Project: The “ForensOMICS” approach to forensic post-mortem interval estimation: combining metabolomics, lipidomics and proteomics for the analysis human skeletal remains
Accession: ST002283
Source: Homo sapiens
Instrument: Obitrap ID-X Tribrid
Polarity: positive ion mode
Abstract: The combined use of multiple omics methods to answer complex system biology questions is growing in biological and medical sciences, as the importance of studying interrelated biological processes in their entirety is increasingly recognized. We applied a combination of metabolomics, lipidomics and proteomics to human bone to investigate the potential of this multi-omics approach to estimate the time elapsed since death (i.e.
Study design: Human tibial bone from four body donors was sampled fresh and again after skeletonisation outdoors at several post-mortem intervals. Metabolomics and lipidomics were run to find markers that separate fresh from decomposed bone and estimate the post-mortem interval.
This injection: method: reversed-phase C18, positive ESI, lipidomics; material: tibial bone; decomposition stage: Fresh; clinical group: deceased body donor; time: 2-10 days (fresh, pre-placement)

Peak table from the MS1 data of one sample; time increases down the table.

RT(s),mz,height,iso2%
323,670.5622,9.8e5,27
323,624.5208,7.8e5,-
323,812.6250,6.0e5,-
323,589.4840,5.5e5,-
324,723.5428,7.6e5,-
326,472.4375,6.1e5,-
328,696.5786,1.8e6,-
328,668.5475,1.5e6,-
328,673.5011,1.1e6,-
330,687.4340,6.9e5,-
331,637.1161,6.9e5,-
331,840.6561,6.3e5,-
334,617.5152,1.7e6,-
334,607.4948,1.2e6,-
335,1169.8557,7.6e5,-
336,768.5993,6.5e5,-
337,821.5718,2.4e6,-
337,629.4751,2.0e6,-
337,858.6038,2.0e6,-
337,657.5080,1.9e6,-
337,638.9739,1.7e6,-
337,618.5188,1.5e6,-
337,491.8771,1.4e6,-
337,378.3593,1.4e6,-
337,636.4477,1.4e6,-
337,519.0441,1.3e6,-
337,540.4483,1.2e6,-
337,621.3940,1.2e6,-
337,709.4469,1.2e6,-
337,584.4745,1.1e6,-
337,666.1326,1.1e6,-
337,798.6438,1.1e6,-
337,680.8081,1.1e6,-
337,558.4179,1.0e6,-
337,597.7522,1.0e6,-
337,713.0111,1.0e6,-
337,770.6147,1.0e6,-
337,753.4729,9.8e5,-
337,408.3698,9.6e5,-
337,584.4381,9.6e5,-
337,888.1128,9.0e5,-
337,731.4602,8.9e5,-
337,761.5504,8.5e5,-
337,572.9347,8.5e5,-
337,815.0790,8.2e5,-
337,717.5233,8.2e5,-
337,567.0287,8.1e5,-
337,665.9227,7.9e5,-
337,651.7914,7.6e5,-
337,852.6564,7.4e5,-
337,866.6723,6.9e5,-
337,658.4761,6.8e5,-
337,589.4843,6.7e5,-
337,447.3487,6.6e5,-
337,642.1132,6.3e5,-
337,608.4983,6.1e5,-
337,968.1689,6.1e5,-
337,932.1388,5.8e5,-
337,608.0989,5.7e5,-
337,780.6353,5.6e5,-
337,582.0385,5.5e5,-
337,716.5536,5.5e5,-
337,773.6200,5.4e5,-
337,946.6562,5.3e5,-
340,1169.8553,9.2e5,-
340,1184.8471,7.8e5,-
340,633.5102,1.5e6,-
340,1061.8102,1.4e6,-
340,677.5607,1.3e6,-
340,1106.8680,1.2e6,43
340,534.4107,9.2e5,-
340,619.5099,7.2e5,-
340,731.4601,5.9e5,-
342,604.4986,1.1e6,-
342,583.4114,8.6e5,-
343,564.4308,1.1e6,-
344,592.4620,1.5e6,-
347,821.5719,2.3e6,-
347,654.5678,2.3e6,-
347,592.7553,2.0e6,-
347,607.0967,1.9e6,-
347,800.5634,1.7e6,-
347,771.0534,1.7e6,-
347,655.4925,1.5e6,-
347,378.3597,1.4e6,-
347,643.4079,1.2e6,-
347,496.4227,1.2e6,-
347,665.4213,1.1e6,-
347,865.5985,1.1e6,-
347,923.6397,1.1e6,-
347,888.1126,1.1e6,-
347,945.6534,1.0e6,-
347,902.6301,1.0e6,-
347,844.5895,9.6e5,-
347,837.0919,9.3e5,-
347,753.4732,9.2e5,-
347,408.3702,9.1e5,-
347,815.0790,9.0e5,-
347,466.4119,9.0e5,-
347,757.0378,8.9e5,-
